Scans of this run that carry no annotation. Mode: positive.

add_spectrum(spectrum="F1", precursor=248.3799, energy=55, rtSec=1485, mz_array=[51.493, 56.554, 61.300, 64.306, 69.847, 79.924, 103.096, 160.455, 165.141, 171.484], intensity_array=[8276, 6723, 9032, 9589, 8681, 9525, 9213, 9999, 9882, 8988])

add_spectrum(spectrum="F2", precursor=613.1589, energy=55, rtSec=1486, mz_array=[59.020, 76.321, 83.709, 98.143, 147.636, 270.086, 280.473, 576.929], intensity_array=[8114, 8969, 7602, 9999, 8700, 9145, 8681, 9452])

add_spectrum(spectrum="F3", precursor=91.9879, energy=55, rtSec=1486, mz_array=[54.912, 55.984, 62.065, 63.022, 65.007, 66.903, 66.925, 71.020, 77.874, 78.058, 79.009, 79.932, 80.019, 87.955], intensity_array=[8666, 9540, 7655, 7856, 9545, 9433, 9594, 8954, 9999, 9076, 9130, 7909, 8944, 8730])

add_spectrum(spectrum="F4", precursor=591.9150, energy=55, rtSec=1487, mz_array=[56.614, 58.349, 63.741, 65.680, 67.535, 71.487, 78.245, 87.297, 94.070, 188.499, 213.603, 282.043, 505.123], intensity_array=[6825, 8534, 7494, 7016, 9540, 7177, 7714, 7699, 7695, 9657, 8691, 8158, 9999])

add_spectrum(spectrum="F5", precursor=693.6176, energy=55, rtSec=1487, mz_array=[123.903, 124.051, 231.154, 233.046, 253.937], intensity_array=[7470, 8310, 9999, 8456, 7363])

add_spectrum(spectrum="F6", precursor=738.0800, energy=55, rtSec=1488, mz_array=[63.562, 67.725, 69.230, 104.536, 131.252, 171.855, 264.829, 676.024], intensity_array=[7690, 7616, 7953, 8651, 7616, 8236, 9999, 9145])

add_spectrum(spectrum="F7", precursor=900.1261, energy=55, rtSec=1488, mz_array=[137.834, 167.690, 303.116], intensity_array=[9301, 9999, 8573])

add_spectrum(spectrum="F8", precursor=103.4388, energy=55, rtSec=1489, mz_array=[50.098, 50.321, 50.859, 55.398, 85.551], intensity_array=[7470, 6469, 6367, 7651, 9999])

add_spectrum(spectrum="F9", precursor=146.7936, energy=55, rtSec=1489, mz_array=[52.442, 70.658, 70.821, 90.047, 111.323, 124.444], intensity_array=[6962, 7826, 8710, 8095, 7807, 9999])

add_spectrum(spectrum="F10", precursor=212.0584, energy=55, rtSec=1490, mz_array=[61.641, 63.988, 66.533, 67.875, 72.874], intensity_array=[8612, 8124, 9999, 8730, 8896])

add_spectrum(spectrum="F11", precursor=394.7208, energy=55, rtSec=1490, mz_array=[51.019, 52.408, 55.670, 64.828, 69.230, 78.028, 130.591, 150.452], intensity_array=[7153, 8027, 7338, 7875, 7094, 7509, 9311, 9999])

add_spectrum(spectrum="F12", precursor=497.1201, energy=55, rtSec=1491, mz_array=[54.326, 55.489, 60.497, 60.500, 70.488, 82.864, 92.304, 93.655, 122.554, 172.782, 350.209, 483.201], intensity_array=[7421, 7543, 7226, 6943, 7607, 7914, 8847, 8119, 8510, 8095, 9848, 9999])

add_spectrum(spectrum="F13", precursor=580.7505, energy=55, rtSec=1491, mz_array=[50.153, 51.786, 52.795, 61.856, 63.170, 67.285, 68.363, 75.987, 76.860, 95.773, 96.360, 105.725, 123.893, 448.418], intensity_array=[7509, 7607, 7192, 9442, 8905, 7182, 7987, 8803, 8778, 9999, 8295, 7983, 8998, 9369])

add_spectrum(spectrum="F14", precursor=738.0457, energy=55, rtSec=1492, mz_array=[53.497, 78.210, 125.416, 140.350, 398.060], intensity_array=[6484, 9999, 6982, 7900, 9911])

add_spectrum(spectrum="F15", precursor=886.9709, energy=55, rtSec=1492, mz_array=[77.987, 87.894, 108.988, 114.947, 209.846, 210.931, 382.154, 462.741, 497.475, 541.723, 859.908], intensity_array=[8271, 8617, 8754, 8622, 9232, 8822, 8456, 9687, 9516, 9999, 9818])

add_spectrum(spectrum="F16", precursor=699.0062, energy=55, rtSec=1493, mz_array=[51.803, 61.823, 95.657, 150.727, 178.880, 250.548, 257.360], intensity_array=[7524, 9159, 8676, 9926, 9999, 9613, 9613])

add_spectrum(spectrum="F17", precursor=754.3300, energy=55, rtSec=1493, mz_array=[55.860, 69.516, 91.987, 120.496, 154.275, 167.275, 188.445, 309.775, 412.647], intensity_array=[5698, 6430, 6865, 6699, 7504, 7167, 7558, 7558, 9999])

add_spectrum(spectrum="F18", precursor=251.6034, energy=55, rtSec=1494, mz_array=[76.034, 79.941, 129.047, 191.850, 212.122], intensity_array=[8510, 8031, 8110, 9999, 7856])

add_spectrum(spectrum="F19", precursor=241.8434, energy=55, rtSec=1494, mz_array=[55.484, 65.685, 74.985, 88.533, 95.539, 102.829, 116.766, 124.203, 135.288, 152.369, 179.046], intensity_array=[5566, 8354, 7602, 7250, 6786, 6874, 8100, 8691, 9379, 9999, 7846])

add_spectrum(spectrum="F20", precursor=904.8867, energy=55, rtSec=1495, mz_array=[102.109, 140.187, 348.847, 596.879, 808.945], intensity_array=[7621, 7743, 7446, 9823, 9999])

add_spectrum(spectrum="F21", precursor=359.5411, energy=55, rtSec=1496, mz_array=[88.912, 122.082, 133.066, 240.919], intensity_array=[8900, 9999, 9066, 9096])

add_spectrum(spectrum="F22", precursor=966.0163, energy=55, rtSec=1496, mz_array=[73.735, 79.513, 91.800, 101.831, 284.813, 344.415, 415.994], intensity_array=[8236, 8798, 9149, 9228, 8363, 8373, 9999])

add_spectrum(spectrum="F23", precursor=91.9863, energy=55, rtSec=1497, mz_array=[55.085, 55.375, 58.312, 63.733], intensity_array=[9999, 8510, 9779, 8393])

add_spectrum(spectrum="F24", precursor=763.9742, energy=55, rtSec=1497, mz_array=[64.009, 88.992, 303.839, 487.156, 636.732, 682.755], intensity_array=[6518, 6762, 7441, 7460, 8280, 9999])

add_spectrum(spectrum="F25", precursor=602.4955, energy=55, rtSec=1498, mz_array=[50.635, 58.400, 61.781, 90.896, 102.780, 138.743, 511.028], intensity_array=[6669, 6694, 8236, 7983, 8627, 8378, 9999])

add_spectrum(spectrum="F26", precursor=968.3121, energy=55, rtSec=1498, mz_array=[77.032, 241.269, 264.157, 290.191, 301.670, 443.796], intensity_array=[8700, 9999, 9735, 9008, 8754, 9892])

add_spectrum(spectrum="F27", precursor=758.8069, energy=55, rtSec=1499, mz_array=[57.975, 65.008, 340.310, 605.158], intensity_array=[8139, 9223, 9999, 9892])

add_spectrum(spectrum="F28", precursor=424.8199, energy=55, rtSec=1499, mz_array=[62.544, 73.432, 88.204, 93.958, 103.639, 126.617, 161.862, 356.233], intensity_array=[7328, 7006, 7529, 9999, 7973, 8910, 8935, 9560])

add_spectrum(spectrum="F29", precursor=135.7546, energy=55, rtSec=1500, mz_array=[50.254, 65.464, 82.986, 93.631], intensity_array=[7817, 9872, 9999, 8549])

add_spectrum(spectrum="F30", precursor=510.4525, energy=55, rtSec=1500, mz_array=[115.981, 179.064, 399.423, 474.957], intensity_array=[9813, 9662, 9999, 9320])

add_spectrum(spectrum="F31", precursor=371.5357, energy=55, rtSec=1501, mz_array=[71.904, 77.080, 138.902, 319.775], intensity_array=[9374, 9647, 9584, 9999])

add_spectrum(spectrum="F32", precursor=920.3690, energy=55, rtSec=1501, mz_array=[78.113, 241.223, 574.965, 765.469], intensity_array=[8319, 9359, 9604, 9999])

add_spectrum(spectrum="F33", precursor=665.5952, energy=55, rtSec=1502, mz_array=[60.079, 62.758, 63.458, 65.939, 69.424, 73.047, 76.543, 88.582, 124.500, 163.250, 202.422], intensity_array=[8085, 8363, 8329, 7348, 7729, 8398, 8998, 7792, 8900, 9999, 8276])

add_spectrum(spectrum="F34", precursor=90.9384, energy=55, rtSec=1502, mz_array=[58.759, 65.696], intensity_array=[9960, 9999])

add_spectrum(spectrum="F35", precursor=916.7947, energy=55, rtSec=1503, mz_array=[130.102, 159.997, 223.219, 458.233, 529.795, 781.034, 857.964], intensity_array=[7299, 8158, 8002, 8490, 8139, 9960, 9999])

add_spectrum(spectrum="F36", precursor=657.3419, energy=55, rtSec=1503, mz_array=[161.147, 277.184, 535.678, 551.845, 628.143], intensity_array=[7841, 8593, 9999, 8774, 9311])

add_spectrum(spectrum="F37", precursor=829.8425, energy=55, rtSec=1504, mz_array=[100.971, 310.051, 486.777, 567.132], intensity_array=[8710, 9838, 9999, 8905])

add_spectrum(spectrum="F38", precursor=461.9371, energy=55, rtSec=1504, mz_array=[78.730, 81.825, 110.011, 166.487, 177.349, 375.136], intensity_array=[7836, 8481, 8671, 9398, 8915, 9999])

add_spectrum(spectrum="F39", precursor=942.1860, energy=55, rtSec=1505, mz_array=[109.923, 111.979, 293.806, 361.028, 484.445, 585.971, 649.476, 653.328], intensity_array=[9818, 7983, 8490, 8681, 9193, 8793, 9999, 9237])

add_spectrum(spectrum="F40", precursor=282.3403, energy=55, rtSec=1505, mz_array=[55.867, 84.852, 101.303, 113.002, 169.523], intensity_array=[9452, 7665, 9770, 9999, 9403])

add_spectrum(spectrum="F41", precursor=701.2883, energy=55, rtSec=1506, mz_array=[83.782, 86.637, 106.831, 115.206, 140.580, 166.356, 250.425, 257.278, 361.029], intensity_array=[9501, 8495, 9594, 9208, 8788, 8764, 9408, 8368, 9999])

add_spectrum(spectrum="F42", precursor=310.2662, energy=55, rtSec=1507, mz_array=[57.469, 76.997, 90.506, 140.313, 144.279, 242.583, 289.326], intensity_array=[7260, 8173, 8544, 9262, 9149, 8119, 9999])

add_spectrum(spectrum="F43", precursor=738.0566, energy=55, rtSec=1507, mz_array=[56.003, 86.006, 161.907, 418.004, 529.884], intensity_array=[9477, 9164, 9550, 9823, 9999])

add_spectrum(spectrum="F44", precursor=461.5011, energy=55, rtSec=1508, mz_array=[54.057, 80.053, 85.094, 169.859, 253.747, 358.072], intensity_array=[7900, 8222, 8764, 9496, 9296, 9999])

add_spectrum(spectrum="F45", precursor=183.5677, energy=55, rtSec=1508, mz_array=[55.499, 62.077, 82.508], intensity_array=[9999, 8490, 9379])

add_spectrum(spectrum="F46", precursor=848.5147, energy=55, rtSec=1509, mz_array=[61.501, 62.690, 63.362, 73.359, 112.018, 133.657, 140.675, 756.087], intensity_array=[8100, 7485, 8598, 9848, 9687, 9999, 9296, 9911])

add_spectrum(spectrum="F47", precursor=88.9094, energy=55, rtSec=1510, mz_array=[53.873, 60.624, 64.954, 75.350], intensity_array=[6562, 8276, 9999, 9301])

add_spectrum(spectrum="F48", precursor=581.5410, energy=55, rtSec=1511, mz_array=[98.046, 162.932, 199.162, 493.444, 518.392], intensity_array=[8451, 7675, 8368, 9999, 8759])

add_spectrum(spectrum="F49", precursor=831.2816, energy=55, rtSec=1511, mz_array=[66.589, 79.437, 145.015, 222.592, 288.008, 311.454], intensity_array=[7148, 7900, 9350, 9999, 9276, 9237])

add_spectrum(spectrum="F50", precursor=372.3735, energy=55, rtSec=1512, mz_array=[53.932, 54.065, 119.873, 348.728], intensity_array=[7958, 6772, 8993, 9999])

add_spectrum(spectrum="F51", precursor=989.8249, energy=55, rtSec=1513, mz_array=[159.058, 171.026, 385.121, 437.209, 458.010, 578.549, 704.569, 816.784], intensity_array=[7968, 9130, 8803, 9149, 8881, 7480, 8798, 9999])

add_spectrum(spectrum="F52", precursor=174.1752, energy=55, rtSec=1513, mz_array=[59.007, 72.009, 78.631, 103.824, 106.459, 120.939], intensity_array=[7353, 9130, 7968, 9076, 8564, 9999])

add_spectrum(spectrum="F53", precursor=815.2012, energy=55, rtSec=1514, mz_array=[102.910, 108.916, 249.299, 336.245, 462.983, 687.203], intensity_array=[8168, 6987, 8632, 7494, 8432, 9999])

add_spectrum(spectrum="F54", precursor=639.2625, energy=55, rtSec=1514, mz_array=[61.503, 63.585, 111.481, 126.676, 159.666, 229.504, 633.916], intensity_array=[8310, 7265, 7880, 8070, 9149, 9462, 9999])

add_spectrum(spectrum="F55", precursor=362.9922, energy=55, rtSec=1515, mz_array=[59.796, 60.492, 63.718, 71.337, 71.679, 91.220, 94.675, 94.883, 120.634, 138.603, 146.129, 193.846], intensity_array=[7724, 7939, 8910, 8925, 8393, 8388, 8759, 8749, 9394, 9276, 8534, 9999])

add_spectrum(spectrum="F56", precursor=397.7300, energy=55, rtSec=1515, mz_array=[62.901, 67.892, 287.354, 327.333], intensity_array=[8691, 9203, 9726, 9999])

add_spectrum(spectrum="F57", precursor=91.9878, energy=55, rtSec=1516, mz_array=[52.491, 52.563, 56.798], intensity_array=[9066, 8080, 9999])

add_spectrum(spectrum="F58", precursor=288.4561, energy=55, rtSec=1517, mz_array=[59.951, 90.886, 105.954], intensity_array=[9895, 9999, 9993])

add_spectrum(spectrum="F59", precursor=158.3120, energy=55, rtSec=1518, mz_array=[57.570, 71.377, 74.058, 111.459, 147.019], intensity_array=[8500, 8910, 8539, 9091, 9999])

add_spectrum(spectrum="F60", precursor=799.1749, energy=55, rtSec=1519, mz_array=[110.005, 123.075, 144.945, 171.023, 282.768, 380.101, 663.904], intensity_array=[9882, 9828, 7968, 8466, 8315, 9008, 9999])

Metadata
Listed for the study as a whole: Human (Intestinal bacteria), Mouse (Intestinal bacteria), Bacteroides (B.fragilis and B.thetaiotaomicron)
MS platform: Thermo Q-Exactive HF
Preparation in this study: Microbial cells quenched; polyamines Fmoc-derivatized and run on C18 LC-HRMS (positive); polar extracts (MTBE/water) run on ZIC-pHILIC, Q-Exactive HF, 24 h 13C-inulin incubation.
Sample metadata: treatment: 13C-labelled inulin tracer; method: Fmoc-derivatization-LC-HRMS; time: 24 h; material: culture medium supernatant
Dataset: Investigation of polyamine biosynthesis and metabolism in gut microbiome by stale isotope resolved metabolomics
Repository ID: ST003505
